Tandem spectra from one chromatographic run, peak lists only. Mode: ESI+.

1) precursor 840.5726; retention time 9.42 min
102.952 6
106.050 5
109.096 7
124.997 12
133.071 5
145.100 5
184.073 100
185.077 19
187.067 5
226.127 6
339.291 5
341.301 5
655.572 7

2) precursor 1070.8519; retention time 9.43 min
496.358 100
497.358 32
498.358 8
1068.847 14
1070.856 44

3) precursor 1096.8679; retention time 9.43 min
496.357 100
497.362 34
498.352 10
1094.865 12
1096.877 63

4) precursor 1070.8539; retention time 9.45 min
496.357 100
497.360 26
498.360 7
1068.841 17
1070.851 51

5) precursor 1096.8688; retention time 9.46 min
496.358 100
497.360 34
498.362 7
622.030 3
1094.860 8
1096.870 46

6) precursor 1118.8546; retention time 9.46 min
184.084 4
496.303 4
496.358 100
497.359 22
498.356 11
1118.856 51

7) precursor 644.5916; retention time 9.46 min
118.995 7
121.012 23
123.004 4
137.008 31
138.008 5
139.021 4
141.016 5
153.003 29
155.019 54
156.019 8
157.023 4
171.013 100
172.012 18
391.241 5
391.308 31
392.309 17
393.310 7
626.584 5

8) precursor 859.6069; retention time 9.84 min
86.101 4
135.115 5
184.074 100
185.071 13
207.999 17
219.097 5
227.174 4
268.003 10
283.997 23
284.992 5
286.005 5
457.358 5
575.526 5
603.520 6
769.361 4

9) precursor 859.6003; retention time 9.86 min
85.879 6
86.094 5
124.091 5
124.995 9
133.101 10
161.125 5
184.072 100
207.994 9
223.074 5
268.006 8
281.985 9
283.996 13
385.271 6
481.158 5
497.328 5
524.231 6
674.513 5

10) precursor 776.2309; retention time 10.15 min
184.072 100
223.062 41
224.065 21
281.051 14
285.007 28
299.061 72
300.064 16
301.064 13
355.069 96
356.067 43
357.073 13
359.024 40
360.026 13
371.099 44
373.062 11
373.095 21
429.087 30
430.082 19

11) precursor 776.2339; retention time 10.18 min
167.053 11
184.072 31
223.062 44
224.063 10
225.043 16
281.048 18
285.011 23
297.083 15
299.061 52
355.069 100
356.070 33
357.070 15
359.031 31
360.027 13
371.102 50
372.102 9
373.096 13
429.087 33

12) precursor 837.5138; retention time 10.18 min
86.088 5
98.982 6
99.080 5
133.102 5
147.982 5
165.168 5
184.072 100
185.085 11
209.006 5
253.209 6
341.323 6
550.198 5
651.544 6
652.546 7
655.559 6
661.485 15
662.494 5
668.530 6

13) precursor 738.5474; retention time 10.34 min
126.965 5
135.127 5
149.101 4
157.100 4
190.895 5
361.278 5
561.373 4
597.495 6
601.511 7
692.704 4
738.548 100

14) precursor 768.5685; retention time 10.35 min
164.003 13
173.107 7
184.072 100
185.076 10
194.997 6
201.165 7
213.008 8
281.103 5
330.293 6
339.281 6
341.310 8
342.311 8
438.203 6
578.518 13
625.511 11
627.540 14
628.550 5
698.016 8

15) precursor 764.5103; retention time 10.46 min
91.059 5
123.119 6
125.007 6
139.038 6
158.061 6
164.006 8
184.074 100
185.076 11
247.253 7
263.244 8
326.254 6
339.291 14
587.417 8
587.467 26
588.458 7
588.490 7
624.480 10

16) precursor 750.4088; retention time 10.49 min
164.008 10
184.078 8
314.284 7
361.259 9
364.262 8
387.284 14
392.292 8
577.510 12
609.533 9
611.535 8
613.551 7
705.486 9
709.381 100
710.386 38
711.244 8
711.376 47
712.385 15
748.517 24

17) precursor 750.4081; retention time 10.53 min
148.999 6
164.006 7
203.179 7
291.225 4
335.265 4
361.271 9
387.287 10
388.294 5
392.285 9
607.507 5
611.552 5
709.383 100
710.390 55
711.375 44
712.325 4
712.390 18
713.421 5
748.532 5

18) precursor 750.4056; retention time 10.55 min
184.070 6
361.278 4
709.300 5
709.377 100
710.382 42
711.378 49
712.385 13
713.388 4

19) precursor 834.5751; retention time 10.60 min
129.060 6
131.085 5
133.099 5
173.131 6
184.074 100
185.072 12
201.163 8
213.166 5
253.154 5
293.229 9
311.237 7
313.212 4
313.273 66
314.280 17
315.281 11
385.277 13
489.254 5
663.502 22

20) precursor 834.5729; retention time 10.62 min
95.087 6
184.073 88
209.131 8
213.164 6
215.179 6
223.148 6
269.220 4
293.230 18
311.238 20
312.236 5
313.269 100
314.278 23
331.286 5
385.277 21
386.282 7
641.533 6
642.503 4
663.499 25

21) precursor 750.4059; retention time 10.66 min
709.379 100
710.381 43
711.379 53
712.381 16

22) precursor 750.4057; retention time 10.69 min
709.383 100
710.387 41
711.383 49
712.388 17

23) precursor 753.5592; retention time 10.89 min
95.086 6
119.088 6
148.993 5
184.072 100
197.216 5
232.171 6
279.267 6
362.274 6
392.299 6
603.522 6
612.443 5
613.523 7
709.378 33
710.340 5
710.383 17
711.393 21
712.331 6
712.374 7

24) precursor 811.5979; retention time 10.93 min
146.983 9
184.071 100
185.077 15
208.008 3
337.241 4
342.323 3
463.033 4
470.382 3
617.509 5
643.529 14
645.530 4

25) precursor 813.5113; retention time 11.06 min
125.002 7
164.010 31
184.073 82
185.076 10
207.998 15
280.065 6
339.296 14
342.290 7
531.249 7
533.271 12
557.270 8
601.522 8
641.513 22
642.528 6
673.531 10
771.478 8
810.587 7
813.511 100

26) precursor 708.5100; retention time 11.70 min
105.072 5
258.824 5
272.780 5
282.241 6
439.203 6
440.199 5
495.264 50
496.191 5
496.274 16
551.326 100
552.327 27
553.332 12
607.390 78
608.385 23
634.758 5
663.457 31
664.454 21
665.462 6

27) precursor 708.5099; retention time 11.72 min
383.136 3
439.205 8
495.186 4
495.265 65
496.266 21
497.268 8
551.228 5
551.330 100
552.266 4
552.335 34
553.333 9
607.389 68
608.393 22
609.403 11
663.455 35
664.451 21
665.459 4

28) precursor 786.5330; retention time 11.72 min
104.015 5
122.091 4
123.090 7
124.087 100
125.089 11
184.073 96
185.079 5
186.028 5
339.289 13
495.260 12
551.327 30
552.330 5
577.512 4
607.392 19
608.388 13
663.459 24
664.444 11
665.436 6

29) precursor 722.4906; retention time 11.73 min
495.213 5
495.270 38
496.263 10
525.473 6
551.319 54
552.323 6
553.325 8
607.393 42
608.383 30
640.495 6
663.453 32
664.452 14
685.358 7
685.436 100
686.429 10

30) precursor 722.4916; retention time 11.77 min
439.200 6
440.208 4
495.267 61
496.265 11
497.270 4
498.263 4
551.329 65
552.321 21
607.276 4
607.388 35
608.351 6
608.397 17
609.407 4
663.455 34
664.452 10
685.368 7
685.437 100
686.445 10

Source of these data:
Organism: Mus musculus
Mass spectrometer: maXis
Run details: method: C18 reverse phase, ESI positive, maXis Impact HD; material: gall bladder; background: antibiotic treated (ampicillin, vancomycin, neomycin, metronidazole); treatment: vehicle gavage; extract: methanol-water (7:3); health: healthy
Project: Antibiotic Mice All Tissue
